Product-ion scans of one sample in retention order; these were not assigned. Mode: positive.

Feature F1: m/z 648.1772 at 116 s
299.9612 136
329.9890 53
357.7475 47
358.0273 59
362.0682 44
373.9837 107
375.9942 496
376.9881 64
392.0039 179
393.0584 64
393.9908 82
432.0092 53
432.9579 48
434.0089 79
448.0711 152
449.0606 74
449.9991 999
451.0391 299
585.2140 54
628.0446 77
630.0275 95
630.9556 57

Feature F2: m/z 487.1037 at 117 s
288.0212 159
288.8539 284
290.0117 160
380.9858 119
387.9900 123
388.4595 107
389.0602 202
407.0760 205
409.9352 162
424.1264 127
425.0941 145
427.9805 418
429.9598 219
433.0720 479
450.0339 572
451.0165 999
452.0126 168
452.9989 106
467.0847 122
467.9971 309
469.0252 435
470.0230 162

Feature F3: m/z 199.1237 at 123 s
103.0194 26
107.1278 97
109.1464 83
110.8973 106
111.0881 95
117.0532 120
121.1027 213
125.0119 159
126.9904 137
135.0285 155
136.9413 135
139.0422 134
149.0552 31
151.1525 286
160.9906 106
163.0766 999
168.9339 65
169.0881 31
174.9279 45
178.9047 122
179.2084 118
181.0396 539

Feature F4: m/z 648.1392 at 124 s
376.0176 604
391.9870 263
435.0779 401
435.9262 285
446.9397 264
447.9580 278
448.2106 347
449.0188 999
450.0795 867
503.8042 295
504.3970 252
512.2095 343
533.1637 280
584.1510 264
584.8253 254
589.9094 318
601.9394 269
602.1802 315
609.2958 366
611.1871 247
628.6633 415
630.8267 472

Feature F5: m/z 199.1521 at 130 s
103.0786 41
120.9889 49
123.0855 148
125.0324 163
133.1155 96
134.9743 128
136.9062 107
137.0866 95
141.1178 92
151.0904 241
155.0220 141
158.8966 90
159.0898 131
161.0341 298
163.0955 534
169.0533 135
170.1781 64
179.0724 999
180.9786 511
181.1089 139
182.8966 132
187.0529 135

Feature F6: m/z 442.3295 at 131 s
404.9309 20
405.9804 999
406.9590 265
408.0020 49
422.9868 32
423.9493 807
424.9543 202
425.9166 26

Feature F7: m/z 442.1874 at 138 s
379.9728 26
405.9611 999
406.9811 239
407.9305 54
423.9760 922
424.9808 186
425.9480 63

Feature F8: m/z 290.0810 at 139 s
149.9905 62
158.9895 72
163.1465 116
176.9906 69
213.0490 330
216.1780 81
222.9595 107
245.0624 68
248.1471 65
248.9144 877
260.1727 161
261.1899 82
265.9352 77
266.8996 442
268.2001 75
269.0595 98
270.3088 107
271.0162 139
271.9022 999
272.9401 66
281.0533 89
285.7383 67

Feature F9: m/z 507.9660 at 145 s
330.9869 264
332.0667 110
348.1377 67
349.0375 359
350.1042 181
351.0981 54
366.0703 59
371.0991 106
372.0705 39
436.8784 52
443.1054 50
444.1068 84
446.0752 51
453.9758 32
462.0677 43
463.0862 36
464.1006 50
470.0833 39
472.0687 131
488.1288 61
490.0762 999
491.0501 210

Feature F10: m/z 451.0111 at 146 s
249.9549 35
251.0650 40
251.8155 46
268.9894 31
313.0182 31
359.9839 81
361.0081 83
377.9757 999
378.9633 358
379.9047 31
387.1151 111
389.0297 88
393.9594 39
406.0190 219
407.0524 184
414.9964 100
416.0707 36
429.7195 35
431.7188 39
431.9448 44
433.0159 187
434.0469 92

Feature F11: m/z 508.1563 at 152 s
284.0211 35
330.0394 55
331.0452 411
332.0316 129
333.0305 60
348.0217 83
349.0442 406
350.0462 179
350.9969 33
366.0607 71
392.0432 40
444.0868 55
445.0946 51
446.0419 85
454.0921 43
462.1146 84
472.0946 141
473.0907 48
489.0424 52
490.0563 999
491.0764 278
492.0647 102

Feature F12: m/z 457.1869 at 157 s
221.9658 64
338.1860 37
349.0755 24
351.9913 32
359.0223 26
364.1453 25
377.9533 29
393.1120 36
396.0131 999
396.9802 215
398.0232 26
398.8397 30
399.0865 35
410.1089 31
415.1780 27
419.9827 39
422.1019 64
423.1523 29
438.0317 61
439.0651 100
440.0352 70
441.0268 25

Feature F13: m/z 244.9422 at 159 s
105.0741 267
114.1320 236
119.1045 92
120.0508 619
137.8342 78
161.0844 220
172.1466 93
183.1709 221
186.2071 644
197.0576 134
198.9674 109
199.1815 196
200.1858 149
201.2404 228
202.1777 111
209.0638 176
215.0814 999
217.1125 632
225.0797 111
227.0405 416
229.1500 83
242.8032 97

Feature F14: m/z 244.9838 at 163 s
115.0844 161
120.0430 424
154.8968 339
159.1157 127
161.0450 212
171.0530 160
173.2101 183
175.1471 136
186.0856 192
187.1666 302
194.1781 189
197.0407 162
201.1062 365
210.9596 143
215.0988 999
216.1014 178
217.0601 643
225.0980 637
226.0802 271
227.1215 758
233.0532 155
243.0597 184

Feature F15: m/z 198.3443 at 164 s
105.1151 195
114.9592 196
123.9759 184
125.0845 53
136.9558 137
141.0770 371
151.0737 999
153.0135 64
157.0524 229
160.8970 204
161.9577 158
168.9593 175
173.0216 155
178.0795 49
179.0146 554
180.0767 216
181.0527 518

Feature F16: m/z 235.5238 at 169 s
121.1466 136
131.1175 511
147.0537 277
150.9554 150
157.0287 319
159.0960 999
161.1270 231
175.0687 369
176.0384 258
179.0036 155
185.1279 361
187.9188 204
189.0287 186
189.9202 262
191.1725 946
193.0322 167
199.0612 153
203.0505 739
207.1182 125
208.1785 248
216.0299 130
217.1393 571

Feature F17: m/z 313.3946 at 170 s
133.0219 274
160.9928 482
165.0909 326
190.9936 272
199.1156 360
207.0527 322
209.0640 441
214.1068 263
227.0824 321
251.0755 274
253.0042 245
267.0847 304
268.2017 415
270.9556 297
277.0602 655
294.0298 999
294.9824 432
295.2906 436
295.9445 350
296.2001 680
296.7836 369
297.0957 603

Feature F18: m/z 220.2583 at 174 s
111.0206 24
123.1409 102
126.0216 69
133.0533 241
158.9568 30
159.1492 84
159.8958 75
161.0883 917
164.1106 22
165.0844 134
175.0195 33
178.0527 130
180.8654 51
189.9910 43
200.1785 45
200.9604 104
201.1586 50
201.8201 68
202.0904 999
202.9387 215
208.0211 55

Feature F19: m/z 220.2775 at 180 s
100.0228 99
101.0747 92
135.0758 855
137.0956 780
144.0527 191
146.0736 571
158.0809 305
159.0506 71
160.0522 136
161.1765 138
165.0108 26
172.9593 514
177.1155 188
182.9744 672
184.0529 334
191.0215 161
200.0233 41
201.1076 763
202.1782 999
203.1152 231
204.8932 44
206.9286 103

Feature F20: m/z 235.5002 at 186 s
105.0220 180
122.8969 323
131.1755 237
145.0105 184
147.0960 233
153.0005 223
157.0788 707
159.1872 999
167.1259 271
175.0789 831
176.0929 480
177.0229 171
179.0459 610
185.0107 522
187.7738 198
189.1351 975
191.0074 596
191.1672 179
203.0726 530
207.0379 740
215.7697 267
217.0861 531

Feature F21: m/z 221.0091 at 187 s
109.0206 107
111.0416 395
121.1223 635
125.0524 137
135.0846 325
136.9591 96
147.1774 69
159.1721 468
161.0208 94
174.0422 140
175.0057 289
177.0089 210
178.1773 190
180.9903 165
191.0845 300
191.9279 432
193.0838 140
201.0081 644
202.1120 926
202.8334 380
203.1236 999

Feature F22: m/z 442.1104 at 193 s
405.9701 132
406.9766 41
423.9517 999
424.9843 266
426.0383 42

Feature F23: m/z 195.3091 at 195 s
117.1204 93
121.0221 60
124.0526 64
133.1774 61
135.0532 120
147.1779 37
148.1468 129
149.1005 999
151.1783 142
159.0529 56
175.0736 97
175.9588 86
176.9971 814

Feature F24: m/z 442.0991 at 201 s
243.0210 71
245.1785 73
300.0283 51
308.0003 53
324.1783 59
334.9594 56
343.2729 50
364.1242 72
381.0008 55
382.0163 181
405.8679 114
407.1496 69
412.9338 72
414.1256 132
414.7763 65
418.5073 64
422.1114 60
423.0826 128
423.9729 999
424.2845 55
424.9688 389
430.3112 50

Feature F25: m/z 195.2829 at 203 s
107.0379 167
113.0723 35
137.9905 278
140.9282 458
148.9591 677
150.9273 442
151.1287 205
152.0844 230
159.9546 69
165.0672 611
166.8026 343
175.0773 667
176.0204 218
177.0250 999

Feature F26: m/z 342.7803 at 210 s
109.0870 126
123.0722 292
160.9834 487
162.0053 171
163.1056 507
164.9846 165
181.0666 542
197.1347 123
211.8689 135
245.0251 175
286.0565 139
291.1154 122
296.0012 122
306.0306 232
313.0819 300
323.0763 895
324.0844 999
324.2513 135
325.0486 791
325.9200 216
327.0098 157
338.2421 159

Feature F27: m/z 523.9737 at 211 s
181.0733 216
328.0569 109
342.9880 999
343.9514 396
345.0836 121
420.0191 262
420.9832 148
432.0730 107
432.4453 120
433.5002 105
459.9920 215
461.9277 109
465.8977 220
477.8071 126
480.0429 163
488.1377 160
494.2079 121
496.0374 200
505.0338 166
506.0203 251
506.9372 101
513.9761 102

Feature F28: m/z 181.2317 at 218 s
111.1156 289
123.0302 306
137.1768 93
137.9555 23
139.0413 579
162.8030 480
163.0759 999

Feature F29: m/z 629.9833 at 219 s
343.9795 85
358.0831 112
369.9836 117
386.0665 138
388.0367 113
401.8283 242
402.0567 238
415.0349 143
416.0231 999
417.0187 266
419.9295 92
432.0359 212
432.9615 276
434.1161 124
449.7500 99
450.0371 613
450.7868 83
581.9670 86
611.1010 124
612.0571 400
612.8495 171
613.0421 109

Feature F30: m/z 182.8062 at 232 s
107.0781 106
109.0707 68
111.1166 23
121.0953 999
122.0984 61
123.0042 38
135.1075 423
135.9804 39
137.0326 55
139.0790 459
145.0726 57
155.0847 28
161.9595 27
163.0528 664
164.0397 88
165.0423 82

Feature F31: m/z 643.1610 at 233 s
279.9061 67
333.0505 176
347.9137 104
416.0298 148
418.0929 74
462.0280 514
463.0878 211
463.9340 90
520.0953 83
536.9683 330
537.0803 78
537.9548 160
545.0364 93
555.0381 999
555.9607 264
557.0457 111
608.0591 87
608.9727 189
624.9349 212
625.1255 139
626.0064 109
627.0446 191

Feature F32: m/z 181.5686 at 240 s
107.0927 232
109.0519 28
117.1146 23
121.0522 779
123.1096 140
125.0802 280
135.0994 430
136.0513 24
137.0131 72
139.0419 101
151.0531 198
161.0629 249
162.0215 117
163.0445 999
164.0527 62
164.9588 51

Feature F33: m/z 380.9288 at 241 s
126.1578 244
163.0795 175
171.0696 230
181.0368 176
206.9144 110
217.0876 121
258.9805 127
305.0195 281
314.9705 151
316.0904 168
321.0888 138
330.1890 132
332.9037 272
335.0586 999
336.0209 219
348.0661 143
351.0352 219
361.1560 272
362.0653 154
362.2422 115
363.0897 617
364.0707 149

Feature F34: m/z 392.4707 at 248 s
183.1226 102
300.0779 91
301.0810 999
302.0997 102
347.8711 39

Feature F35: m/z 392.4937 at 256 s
183.1050 157
300.1235 116
301.0704 999
302.0703 105
335.0550 29
346.2609 24
347.1675 24
347.8307 32
348.2020 29
363.0734 24
377.1221 22

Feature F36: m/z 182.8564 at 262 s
111.1006 143
115.0413 29
117.0560 223
118.9277 21
139.1043 56
141.1153 56
141.9592 63
145.0647 999
146.0840 23
155.0529 23
163.0243 815
164.1302 89
165.0839 25

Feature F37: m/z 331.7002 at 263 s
128.1012 466
129.0937 36
146.9872 42
149.0334 24
163.1101 28
180.9310 21
187.0726 139
204.0022 29
205.0188 35
211.0761 999
212.0617 71
223.0396 21
253.0529 23
273.0952 102
291.1354 41
295.0324 25
297.0380 56
312.0565 40
313.1909 110
314.9941 24

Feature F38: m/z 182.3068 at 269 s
107.1396 206
108.1153 48
111.1471 66
117.0408 592
119.0412 341
121.0138 270
122.1150 66
124.0200 152
125.0224 147
127.1468 61
137.1377 283
138.9777 393
141.8658 214
145.0930 240
155.1136 26
162.0532 94
163.0885 999
171.0191 217

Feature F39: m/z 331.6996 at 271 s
128.0964 557
147.0663 273
163.0868 280
186.9321 342
187.1473 231
211.0611 909
220.0842 151
235.9342 150
241.0298 226
249.1373 150
257.0406 493
267.0862 226
271.0203 243
271.9572 147
273.0496 508
295.1042 314
312.1753 292
313.1013 999
313.2735 437
313.9821 626
315.0360 381
316.2731 171

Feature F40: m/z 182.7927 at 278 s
107.0382 37
110.9933 28
115.0523 47
118.0213 28
119.0612 29
121.0731 177
123.0145 60
125.0492 43
135.1047 213
136.0839 43
138.9872 75
139.1155 26
145.0527 147
152.9906 30
161.9911 23
163.0564 999
164.1542 78

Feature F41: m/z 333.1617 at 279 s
129.0906 48
147.0424 330
159.0507 88
187.0519 450
188.2074 33
201.0935 50
231.0600 34
239.1083 32
241.0640 28
255.0751 148
257.0999 129
259.1223 44
273.1189 842
274.1384 155
275.0922 110
279.0604 47
291.1185 74
297.1067 239
298.1185 51
313.1261 38
315.1187 999
316.1266 204

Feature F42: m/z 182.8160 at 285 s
106.9931 32
117.1260 27
121.0443 42
124.0342 109
125.1512 31
135.0533 28
136.0531 51
138.1155 68
140.0457 22
160.8970 41
163.0782 999
164.1610 44
165.1319 182

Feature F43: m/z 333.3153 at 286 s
158.9671 228
183.1421 223
255.0056 441
257.0471 223
273.0865 898
315.0906 999

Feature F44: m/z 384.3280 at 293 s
123.0358 153
165.0628 477
166.0536 146
175.0108 496
183.0132 275
292.0201 196
302.9575 181
303.3787 213
303.9763 281
304.8679 266
305.2476 190
305.9091 190
317.0484 999
318.0540 226
330.9941 407
332.2015 191
335.0543 335
337.6501 230
337.9978 437
338.2076 390
338.6701 147
347.0146 252

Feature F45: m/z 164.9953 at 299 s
107.0216 159
121.1790 999
121.4156 136
135.1781 99

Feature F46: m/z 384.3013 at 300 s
165.1177 130
181.1035 212
183.1218 224
203.0204 999
291.0557 290
292.0813 689
293.0821 773
303.1469 152
317.0538 124
321.0518 149
335.6678 122
335.9347 151
336.9861 418
338.0871 137
338.2958 149
339.1289 935
340.0966 179
364.0813 143
365.0477 802
365.8490 132
366.1135 161
367.0005 143

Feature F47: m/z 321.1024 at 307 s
113.1033 33
151.0445 165
190.0314 62
191.0053 52
203.0401 37
207.0165 88
222.0980 34
227.0311 58
229.0362 43
235.0447 34
243.0174 109
244.0689 53
257.0201 37
259.0008 44
271.0091 775
272.0062 115
288.1070 88
289.0019 999
290.0211 100
291.0263 45
303.0251 261
304.0194 53

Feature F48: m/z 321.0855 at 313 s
113.0681 61
151.0392 213
189.9789 96
207.0062 145
215.0202 95
216.9985 66
221.0558 38
229.0350 46
234.9931 37
243.0421 92
244.0536 55
257.1505 70
259.1035 50
271.0313 781
272.0096 78
274.9950 38
288.0376 60
289.0289 999
290.0043 94
301.1156 40
303.0359 400
304.0528 33

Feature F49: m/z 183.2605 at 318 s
107.0531 352
109.0596 198
119.0100 29
120.9259 61
123.0526 999
125.1156 441
136.1128 200
138.8658 401
144.9907 335
147.1155 199
163.0637 123

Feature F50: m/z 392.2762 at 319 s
165.1423 57
183.0905 601
184.0596 46
205.9607 36
207.0267 999
208.0872 88
208.9075 40
211.0831 115
227.0614 37
311.0558 42
312.3291 42
312.7100 42
329.0518 39
332.0829 40
344.9972 62
346.1880 51
347.4086 47
363.0317 39
373.0521 148
374.1451 58
374.9562 66
379.0826 36

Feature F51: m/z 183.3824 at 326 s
109.0636 92
111.0899 999
113.1153 32
114.9588 74
120.9899 83
123.0312 309
125.0642 146
125.8977 27
126.9589 66
135.0121 103
136.9572 27
139.1135 301
140.0517 29
145.0792 32
146.0211 79
153.0902 500
157.9914 29
163.0406 491
163.8898 75
164.0811 139
165.1459 350
167.0855 99

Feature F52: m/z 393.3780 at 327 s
125.0614 155
163.1367 126
181.0591 229
183.1015 999
207.9833 199
211.0748 165
267.2035 118
268.1143 211
301.0691 225
302.0989 148
311.3350 219
312.1668 134
346.0792 139
346.9690 166
361.1037 106
365.0082 174
374.1439 394
374.9997 505
375.2830 150
376.0803 141
377.0959 265
377.4625 117

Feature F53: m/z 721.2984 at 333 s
229.0053 115
239.0744 164
251.0429 66
257.0089 282
269.1190 63
279.1080 117
297.0914 122
298.2754 158
301.0646 88
325.0368 218
343.0880 999
343.3454 311
343.6589 194
344.0154 379
344.2531 214
344.6600 64
345.2097 117
361.0945 730
361.7159 96
362.1089 201
703.6719 92
704.3032 71

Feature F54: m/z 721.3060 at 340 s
257.0379 116
297.1177 122
325.1184 249
343.1665 999
344.0197 227
359.1335 269
361.1011 629
362.1659 131
365.0596 145
366.1121 323
367.0778 110
369.1641 114
377.1109 112
383.0695 607
384.0872 207
387.8970 118
534.1074 196
683.9717 160
685.0232 180
701.0887 400
702.1009 522
703.0500 426

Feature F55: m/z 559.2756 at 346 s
291.0066 42
293.0298 46
319.0691 241
320.0938 102
321.0883 48
335.0448 57
337.0549 140
352.9978 44
378.9962 42
451.0878 49
467.1181 54
468.0462 53
477.1036 45
495.0206 91
498.9512 39
505.0456 63
513.0631 51
522.9891 160
524.0799 76
541.0391 999
542.0305 306
543.0287 103

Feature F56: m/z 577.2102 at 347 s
541.0334 109
542.0836 73
559.0178 999
559.9947 313
561.0098 55

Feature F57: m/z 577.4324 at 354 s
337.0423 44
343.0024 33
379.0033 99
379.9557 33
498.9988 44
501.0233 23
517.1163 24
523.0920 56
541.0376 242
542.0306 86
543.0818 28
559.0115 999
560.0229 294
560.9963 70

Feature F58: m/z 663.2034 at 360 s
343.0277 999
344.0484 210
459.0415 86
469.0172 117
478.1022 125
486.0486 410
487.0200 665
488.0208 395
489.0411 250
496.1217 73
502.9316 74
551.2822 116
552.2582 117
569.9234 127
602.9967 81
607.2052 118
614.9856 82
633.0401 112
643.0764 186
643.9911 211
645.0169 426
646.0303 157

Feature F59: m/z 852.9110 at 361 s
382.3180 24
398.2880 172
399.2774 46
436.0538 21
509.1114 25
511.1807 37
530.1957 20
542.9593 21
561.2730 21
706.3942 999
707.4100 375
708.5106 87
815.0521 23

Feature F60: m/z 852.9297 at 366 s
366.2863 30
380.3061 22
398.3136 235
399.3271 60
560.3266 22
706.4012 999
707.4222 461
708.4146 148
832.2253 32
833.1920 34
834.1179 41
850.4831 33

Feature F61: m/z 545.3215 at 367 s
295.0549 137
319.0314 168
331.0350 393
335.1379 142
336.0379 190
337.0507 283
347.0102 177
349.0558 263
353.0153 260
387.0600 129
421.0890 440
468.9924 147
475.0509 168
487.0117 179
493.0664 315
507.9965 167
508.9435 172
511.0555 306
526.0728 531
527.0677 999
528.0543 327
529.0250 882

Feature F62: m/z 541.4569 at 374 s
273.0383 113
277.0494 141
319.1319 122
349.0510 410
349.9720 104
359.0617 776
360.1315 177
378.9930 178
467.0619 102
480.9589 99
483.0508 110
487.1640 107
496.0222 116
499.1561 156
505.1417 457
506.0756 136
510.9456 229
512.0080 101
522.1301 176
523.1223 999
524.0778 445
525.1013 288

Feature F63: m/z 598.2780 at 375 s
184.0382 46
261.0322 121
275.0308 34
359.1019 90
384.0919 25
507.0083 27
526.9923 45
535.1802 43
537.0201 63
538.0625 34
544.9858 72
552.2434 26
553.2255 46
554.9783 35
561.1534 39
563.0343 279
564.0111 35
571.0305 100
579.0448 316
580.0652 133
581.0552 999
582.0571 144

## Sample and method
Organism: Fungi
Mass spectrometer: amaZon X
Preparation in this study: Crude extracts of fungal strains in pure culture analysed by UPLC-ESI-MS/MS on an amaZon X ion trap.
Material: crude extract of pure fungal culture
Method: UPLC-ESI-MS/MS, amaZon X
Setting: root endosphere isolate
Title: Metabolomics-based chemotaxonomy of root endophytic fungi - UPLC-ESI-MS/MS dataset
